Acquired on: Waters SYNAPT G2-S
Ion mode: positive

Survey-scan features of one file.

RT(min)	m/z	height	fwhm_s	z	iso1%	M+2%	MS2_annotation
2.13	177.055	9.3e3	36	1	17	-
2.13	211.131	8.0e3	17	-	-	-
2.13	116.071	6.9e3	38	-	-	-
2.13	192.066	6.5e3	21	-	-	-
2.13	429.172	4.0e3	41	-	-	-
2.13	254.101	3.8e3	29	-	-	-
2.13	135.117	3.6e3	24	-	-	-
2.13	149.060	3.4e3	21	-	-	-
2.13	443.187	3.1e3	49	-	-	-
2.19	330.191	2.5e5	12	-	-	-
2.19	395.094	1.4e5	22	1	15	-
2.19	383.131	4.7e4	17	1	17	-
2.19	219.063	4.1e4	22	-	-	-
2.19	379.099	1.9e4	22	-	-	-
2.19	401.141	1.6e4	21	-	-	-
2.19	225.073	1.5e4	25	-	-	-
2.19	137.060	1.3e4	24	-	-	-
2.19	255.102	1.2e4	25	-	-	-
2.19	427.193	1.1e4	12	-	-	-
2.19	276.126	9.6e3	17	-	-	-
2.19	179.070	8.6e3	25	-	-	-
2.19	300.180	7.3e3	24	-	-	-
2.19	227.089	6.6e3	17	-	-	-
2.19	207.065	6.6e3	25	-	-	-
2.19	163.075	6.4e3	22	-	-	-
2.19	133.102	6.0e3	17	-	-	-
2.19	181.086	5.7e3	25	-	-	-
2.19	407.094	4.3e3	25	-	-	-
2.19	231.064	4.1e3	34	-	-	-
2.19	313.125	4.1e3	22	-	-	-
2.19	423.125	4.0e3	53	-	-	-
2.19	253.105	3.8e3	37	-	-	-
2.19	119.086	3.6e3	66	-	-	-
2.19	167.107	3.3e3	22	-	-	-
2.19	469.203	2.8e3	46	-	-	-
2.27	130.050	1.2e6	13	1	0	-
2.27	265.117	7.1e5	13	-	-	-	C13H16N2O4 [M+H]+
2.27	118.066	2.5e5	13	-	-	-
2.27	248.092	2.0e5	13	-	-	-
2.27	136.076	1.6e5	22	-	-	-
2.27	129.066	1.5e5	13	-	-	-
2.27	247.108	1.2e5	25	-	-	-
2.27	147.077	7.7e4	17	-	-	-
2.27	105.034	6.7e4	17	-	-	-
2.27	220.097	2.6e4	29	-	-	-
2.27	123.045	1.2e4	17	-	-	-
2.27	284.092	7.3e3	17	-	-	-
2.27	465.193	4.9e3	17	-	-	-
2.27	202.086	4.3e3	17	-	-	-
2.27	180.065	4.2e3	46	-	-	-
2.27	164.071	3.2e3	33	-	-	-
2.27	145.029	2.9e3	33	-	-	-
2.33	229.105	8.2e4	17	1	9	-
2.33	283.115	4.6e4	21	-	-	-
2.33	425.177	3.0e4	17	-	-	-
2.33	243.134	2.6e4	29	-	-	-
2.33	397.109	1.8e4	37	-	-	-
2.33	342.190	8.9e3	29	-	-	-
2.33	326.196	8.5e3	32	-	-	-
2.33	209.115	7.8e3	33	-	-	-
2.33	183.101	6.1e3	25	-	-	-
2.33	395.130	6.0e3	17	-	-	-
2.33	417.137	4.7e3	29	-	-	-
2.33	165.091	4.1e3	33	-	-	-
2.33	359.131	3.9e3	33	-	-	-
2.33	467.188	3.8e3	33	-	-	-
2.33	251.089	3.2e3	29	-	-	-
2.33	137.096	3.1e3	21	-	-	-
2.33	353.156	3.1e3	41	-	-	-
2.41	302.196	4.3e4	12	1	17	-
2.41	371.167	2.5e4	34	-	-	-
2.41	267.121	1.1e4	42	-	-	-
2.41	316.212	1.0e4	20	-	-	-
2.41	350.087	8.7e3	20	-	-	-
2.41	285.130	7.0e3	33	-	-	-
2.41	463.178	6.5e3	16	-	-	-
2.41	385.110	6.2e3	20	-	-	-
2.41	441.172	5.7e3	24	-	-	-
2.41	249.111	4.0e3	41	-	-	-
2.47	411.162	2.5e4	25	-	-	-
2.47	367.136	1.7e4	17	-	-	-
2.47	391.099	1.2e4	17	1	20	-
2.47	480.185	1.1e4	20	-	-	-
2.47	235.131	5.5e3	12	-	-	-
2.47	191.106	5.0e3	17	-	-	-
2.47	335.158	4.3e3	34	-	-	-
2.47	297.144	3.5e3	29	-	-	-
2.53	369.151	6.0e4	16	1	17	-
2.53	135.044	4.9e4	16	-	-	-
2.53	239.089	3.4e4	16	-	-	-
2.53	146.060	3.1e4	16	-	-	-
2.53	225.110	2.9e4	16	-	-	-
2.53	449.198	2.4e4	16	-	-	-
2.53	263.090	1.1e4	16	-	-	-
2.53	279.085	6.2e3	12	-	-	-
2.53	269.135	5.8e3	20	-	-	-
2.53	276.084	5.3e3	16	-	-	-
2.53	201.112	4.7e3	46	-	-	-
2.53	371.130	4.5e3	37	-	-	-
2.53	373.147	4.4e3	54	-	-	-
2.53	196.095	4.2e3	37	-	-	-
2.53	193.121	3.7e3	24	-	-	-
2.53	379.172	3.6e3	16	-	-	-
2.53	471.181	3.3e3	20	-	-	-
2.53	121.065	3.3e3	61	-	-	-
2.53	278.101	2.9e3	45	-	-	-
2.61	330.227	1.6e4	20	1	18	-
2.61	211.144	1.4e4	24	-	-	-
2.61	387.126	1.3e4	17	-	-	-
2.61	266.101	6.0e3	41	1	20	-
2.61	211.094	4.1e3	17	-	-	-
2.61	299.146	3.9e3	16	-	-	-
2.61	323.109	2.8e3	42	-	-	-
2.67	374.084	2.0e5	13	-	-	-
2.67	130.066	6.8e4	17	-	-	-
2.67	176.071	3.5e4	17	-	-	-
2.67	451.193	2.6e4	17	1	24	-
2.67	328.212	2.6e4	17	1	20	-
2.67	199.021	2.1e4	17	-	-	-
2.67	423.161	1.2e4	37	1	23	-
2.67	177.127	9.2e3	17	-	-	-
2.67	301.116	6.5e3	37	-	-	-
2.67	411.201	6.5e3	12	-	-	-
2.67	236.172	4.7e3	20	-	-	-
2.67	253.180	3.9e3	20	-	-	-
2.67	439.121	2.9e3	61	-	-	-
2.67	207.138	2.8e3	20	-	-	-
2.75	429.211	8.4e3	20	-	-	-
2.75	151.076	6.7e3	17	-	-	-
2.75	193.086	6.3e3	17	-	-	-
2.75	421.146	4.4e3	32	-	-	-
2.75	109.065	3.3e3	34	-	-	-
2.81	272.186	5.6e4	17	-	-	-
2.81	344.206	4.8e4	20	1	17	-
2.81	397.110	3.0e4	17	-	-	-
2.81	221.079	1.3e4	20	-	-	-
2.81	163.075	6.9e3	17	-	-	-
2.81	149.097	5.4e3	54	-	-	-
2.89	279.131	1.8e5	15	-	-	-
2.89	257.149	8.9e4	20	-	-	-
2.89	399.125	8.0e4	15	1	16	-
2.89	223.094	2.9e4	15	1	13	-
2.89	288.084	1.2e4	24	-	-	-
2.89	240.123	1.2e4	42	-	-	-
2.89	130.050	1.0e4	15	-	-	-
2.89	227.126	9.9e3	25	-	-	-
2.89	316.211	8.4e3	32	-	-	-
2.89	307.115	6.2e3	15	-	-	-
2.89	471.219	5.2e3	15	-	-	-
2.89	251.125	4.3e3	20	-	-	-
2.89	421.110	3.3e3	49	-	-	-
2.89	230.078	3.0e3	36	-	-	-
2.95	451.193	1.4e4	17	-	-	-
2.95	239.089	1.2e4	20	-	-	-
2.95	207.100	6.9e3	37	-	-	-
2.95	467.152	6.0e3	17	-	-	-
2.95	265.104	4.9e3	44	-	-	-
2.95	217.158	4.5e3	20	-	-	-
3.01	211.130	3.4e4	15	-	-	-
3.01	345.151	3.0e4	15	-	-	-
3.01	209.078	1.9e4	25	-	-	-
3.01	123.081	1.0e4	15	-	-	-
3.01	304.154	1.0e4	20	-	-	-
3.01	469.167	8.8e3	15	1	25	-
3.01	151.075	6.2e3	15	-	-	-
3.01	453.208	4.8e3	29	-	-	-
3.01	323.156	4.1e3	12	-	-	-
3.09	272.185	5.1e4	17	-	-	-
3.09	191.070	3.5e4	20	-	-	-	C11H11O3+
3.09	365.120	1.1e4	24	-	-	-
3.09	463.156	7.4e3	29	-	-	-
3.09	213.112	5.1e3	24	-	-	-
3.09	241.105	2.8e3	25	-	-	-
3.15	387.161	5.1e4	17	1	17	-
3.15	369.206	1.5e4	28	-	-	-
3.15	291.131	1.3e4	21	-	-	-
3.15	225.111	1.0e4	17	-	-	-
3.15	311.147	9.9e3	17	-	-	-
3.15	449.176	8.0e3	17	-	-	-
3.15	547.199	6.9e3	24	-	-	-
3.15	293.137	6.5e3	17	-	-	-
3.15	269.149	5.9e3	13	-	-	-
3.15	107.050	5.4e3	21	-	-	-
3.15	153.055	3.4e3	25	-	-	-
3.15	247.094	3.2e3	32	-	-	-
3.23	287.146	1.2e5	20	1	11	2
3.23	385.146	2.9e4	17	1	16	-
3.23	309.129	1.2e4	24	1	16	-
3.23	483.145	4.6e3	42	-	-	-
3.23	253.104	4.1e3	17	-	-	-
3.23	454.208	4.0e3	25	-	-	-
3.23	130.066	3.6e3	17	-	-	-
3.23	427.193	3.3e3	17	-	-	-
3.29	346.222	5.2e4	20	-	-	-
3.29	345.152	4.5e4	17	-	-	-
3.29	473.198	5.2e3	20	-	-	-
3.29	423.162	4.1e3	20	-	-	-
3.29	273.167	3.0e3	17	-	-	-
3.29	409.182	2.8e3	32	-	-	-
3.29	175.148	2.8e3	28	-	-	-
3.37	332.243	2.8e4	15	-	-	-
3.37	462.232	1.2e4	20	1	18	-
3.37	239.126	5.9e3	15	-	-	-
3.37	225.043	4.2e3	20	-	-	-
3.37	135.045	2.9e3	40	-	-	-
3.43	371.167	1.3e4	12	-	-	-
3.43	237.043	8.8e3	20	-	-	-
3.43	367.136	8.2e3	17	-	-	-
3.43	411.198	6.6e3	17	-	-	-
3.43	135.081	6.5e3	20	-	-	-
3.43	193.052	4.8e3	33	-	-	-
3.43	305.136	3.9e3	32	1	23	-
3.43	330.137	3.1e3	17	-	-	-
3.43	295.152	2.9e3	94	-	-	-
3.48	170.060	1.5e5	12	-	-	-
3.48	385.146	5.2e4	15	1	16	-
3.48	281.147	4.1e4	20	-	-	-
3.48	302.196	2.0e4	20	-	-	-
3.48	328.212	1.1e4	20	-	-	-
3.48	209.115	8.9e3	15	-	-	-
3.48	349.089	8.8e3	28	-	-	-
3.48	225.110	8.4e3	15	-	-	-
3.48	115.055	7.1e3	12	-	-	-
3.48	130.050	5.7e3	20	-	-	-
3.48	401.112	5.6e3	20	-	-	-
3.48	407.129	5.1e3	40	-	-	-
3.48	471.219	2.8e3	20	1	26	-
3.56	483.147	5.1e4	17	-	-	-
3.56	267.121	1.9e4	17	1	16	-	C14H19O5+
3.56	507.240	8.6e3	20	1	29	-
3.56	307.115	7.4e3	13	-	-	-
3.56	407.167	6.3e3	13	-	-	-
3.56	387.161	5.5e3	20	-	-	-
3.56	485.152	2.8e3	20	-	-	-
3.56	401.141	2.8e3	20	-	-	-
3.62	383.131	1.0e5	17	1	15	-
3.62	269.090	1.0e5	21	-	-	-
3.62	130.066	9.4e4	17	-	-	-
3.62	207.100	1.2e4	17	-	-	-
3.62	497.125	7.7e3	25	-	-	-
3.62	173.079	4.9e3	17	-	-	-
3.62	255.120	4.2e3	17	-	-	-
3.62	165.055	3.7e3	24	-	-	-
3.62	167.107	3.1e3	17	-	-	-
3.70	369.152	7.2e4	17	-	-	-
3.70	131.050	6.8e4	21	-	-	-
3.70	449.141	5.1e4	17	-	-	-
3.70	193.121	2.3e4	17	-	-	-
3.70	354.227	6.5e3	21	-	-	-
3.70	391.133	6.3e3	25	-	-	-
3.70	118.066	4.7e3	17	-	-	-
3.70	233.117	4.3e3	17	-	-	-
3.70	113.987	3.6e3	12	-	-	-
3.76	425.177	8.1e3	25	-	-	-
3.76	481.130	7.8e3	17	1	27	-
3.76	425.143	6.3e3	17	1	19	-
3.76	269.136	4.1e3	28	-	-	-
3.76	263.089	3.3e3	25	-	-	-
3.76	313.163	3.0e3	13	-	-	-
3.84	185.115	1.8e4	15	-	-	-
3.84	358.222	4.2e3	15	-	-	-
3.90	399.161	4.9e3	17	-	-	-
3.90	423.126	3.2e3	25	1	19	-
3.96	274.201	4.3e4	32	-	-	-
3.96	385.146	9.9e3	15	-	-	-
3.96	451.193	9.3e3	20	1	25	-
3.96	454.206	4.5e3	12	-	-	-
3.96	435.198	3.9e3	17	-	-	-
3.96	215.127	3.4e3	20	-	-	-
3.96	471.183	3.0e3	20	-	-	-
4.04	265.105	1.3e4	17	1	10	-
4.04	328.211	8.7e3	20	-	-	-
4.04	397.146	8.4e3	28	-	-	-
4.04	197.081	8.1e3	17	-	-	-
4.04	409.183	4.2e3	40	1	15	-
4.04	333.130	4.0e3	37	-	-	-
4.04	473.198	3.8e3	25	-	-	-
4.04	198.034	3.3e3	21	-	-	-
4.04	457.203	3.0e3	17	-	-	-
4.09	409.146	5.2e3	20	1	22	-
4.09	139.007	4.5e3	21	-	-	-
4.09	413.141	4.2e3	17	-	-	-
4.09	519.218	4.2e3	20	-	-	-
4.17	369.152	1.5e6	17	1	15	2	C16H26NaO8+
4.17	293.147	8.5e5	13	1	12	1
4.17	731.278	1.8e5	20	-	-	-
4.17	311.148	7.5e4	17	1	16	-
4.17	193.120	2.2e4	17	-	-	-
4.17	135.117	2.0e4	17	-	-	-
4.17	265.143	2.0e4	25	-	-	-
4.17	107.086	1.6e4	17	-	-	-
4.17	153.128	1.1e4	37	-	-	-
4.17	247.132	1.0e4	17	-	-	-
4.17	400.080	9.8e3	25	-	-	-
4.17	283.154	8.3e3	33	-	-	-
4.17	275.127	8.1e3	28	-	-	-
4.17	329.159	5.3e3	20	-	-	-
4.17	249.148	4.5e3	17	-	-	-
4.17	231.137	4.0e3	17	-	-	-
4.17	118.065	3.5e3	17	-	-	-
4.17	229.123	3.4e3	20	-	-	-
4.17	257.117	3.2e3	28	-	-	-
4.23	271.165	2.8e5	13	-	-	-
4.23	429.173	2.5e5	12	1	17	-
4.23	130.050	5.2e4	13	-	-	-
4.23	254.139	3.7e4	13	-	-	-
4.23	147.077	2.7e4	13	-	-	-
4.23	125.096	2.3e4	13	-	-	-
4.23	315.129	1.8e4	13	-	-	-
4.23	253.141	1.2e4	28	-	-	-
4.23	203.109	7.1e3	17	-	-	-
4.23	354.227	6.4e3	25	-	-	-
4.23	149.133	5.7e3	20	-	-	-
4.23	195.138	3.9e3	28	-	-	-
4.23	267.120	3.5e3	20	-	-	-
4.23	469.204	3.0e3	17	-	-	-
4.23	460.102	2.8e3	12	-	-	-
4.31	286.201	1.0e4	28	-	-	-
4.31	223.073	7.1e3	20	-	-	-
4.31	449.141	2.9e3	20	-	-	-
4.37	193.063	4.0e4	12	2	15	-
4.37	385.119	2.6e4	17	1	20	6
4.37	391.134	2.0e4	12	1	17	-
4.37	184.057	1.7e4	12	-	-	-
4.37	328.212	1.6e4	17	1	15	-
4.37	431.122	7.9e3	20	-	-	-
4.37	445.149	4.4e3	28	-	-	-
4.37	172.976	4.4e3	28	-	-	-
4.37	401.087	4.0e3	25	-	-	-
4.37	403.090	3.7e3	37	-	-	-
4.37	310.086	3.6e3	41	1	30	-
4.37	202.067	3.0e3	41	-	-	-
4.37	450.175	2.9e3	25	-	-	-
4.37	453.170	2.7e3	17	-	-	-
4.43	269.136	8.8e3	12	-	-	-
4.51	233.115	4.2e3	20	-	-	-
4.51	235.132	3.0e3	20	-	-	-
4.57	330.227	9.6e4	13	-	-	-
4.57	411.162	4.2e3	25	-	-	-
4.57	285.185	3.9e3	25	-	-	-
4.57	273.111	3.0e3	33	-	-	-
4.65	457.203	5.4e3	16	1	16	-
4.71	249.073	1.4e4	33	-	-	-
4.71	371.166	5.0e3	20	-	-	-
4.71	167.071	3.8e3	28	-	-	-
4.71	121.065	3.7e3	23	-	-	-
4.78	303.086	1.3e4	12	1	18	-	C16H15O6+
4.78	501.099	7.2e3	12	-	-	-
4.78	385.146	5.1e3	15	1	12	-
4.84	286.201	1.8e6	16	1	14	-
4.84	227.128	5.8e4	25	-	-	-
4.84	249.110	8.2e3	16	-	-	-
4.84	308.183	7.8e3	16	-	-	-
4.84	431.188	6.5e3	23	-	-	-
4.84	180.102	3.4e3	16	-	-	-
4.84	125.096	2.8e3	12	-	-	-
4.90	267.120	9.3e4	15	1	12	-
4.90	449.178	1.6e4	16	-	-	-
4.90	209.117	6.3e3	15	-	-	-
4.90	289.102	5.1e3	23	-	-	-
5.04	429.172	5.0e3	13	-	-	-
5.04	363.104	4.8e3	33	-	-	-
5.04	190.933	3.7e3	96	-	-	-
5.04	407.130	3.5e3	41	1	22	-
5.04	268.910	3.4e3	85	-	-	-
5.04	137.988	3.3e3	182	-	-	-
5.04	195.912	3.2e3	157	-	-	-
5.12	407.166	7.4e3	40	-	-	-
5.17	463.156	1.4e5	25	-	-	-	C21H28NaO10+
5.17	151.076	2.7e4	16	-	-	-
5.17	567.276	2.1e4	20	-	-	-
5.17	371.167	1.4e4	16	-	-	-
5.17	264.135	7.9e3	21	-	-	-
5.17	265.142	6.4e3	32	-	-	-
5.17	485.138	5.1e3	16	-	-	-
5.25	497.140	2.1e4	20	-	-	-
5.25	281.118	6.6e3	20	-	-	-
5.25	223.095	4.2e3	15	1	10	-
5.31	170.060	2.3e5	16	1	12	-
5.31	267.074	6.4e4	16	-	-	-
5.31	115.055	9.6e3	16	-	-	-
5.31	409.146	4.4e3	36	-	-	-
5.37	286.201	5.1e4	15	1	16	-
5.37	473.199	4.1e3	15	-	-	-
5.37	113.964	3.8e3	195	-	-	-
5.37	227.127	2.8e3	15	-	-	-
5.45	371.167	3.3e5	13	1	15	-
5.45	295.154	2.4e4	13	-	-	-
5.45	195.136	1.3e4	13	-	-	-
5.45	277.143	1.3e4	13	-	-	-
5.45	172.976	5.7e3	16	-	-	-
5.45	180.102	3.6e3	16	-	-	-
5.45	231.137	2.8e3	13	-	-	-
5.51	328.212	6.7e3	16	-	-	-
5.51	276.160	6.5e3	28	1	19	-
5.59	310.201	4.3e4	13	-	-	-
5.59	451.156	2.8e3	17	-	-	-
5.64	345.188	6.4e4	28	1	13	3
5.64	125.097	4.3e3	15	-	-	-
5.72	298.201	1.8e4	15	1	18	-
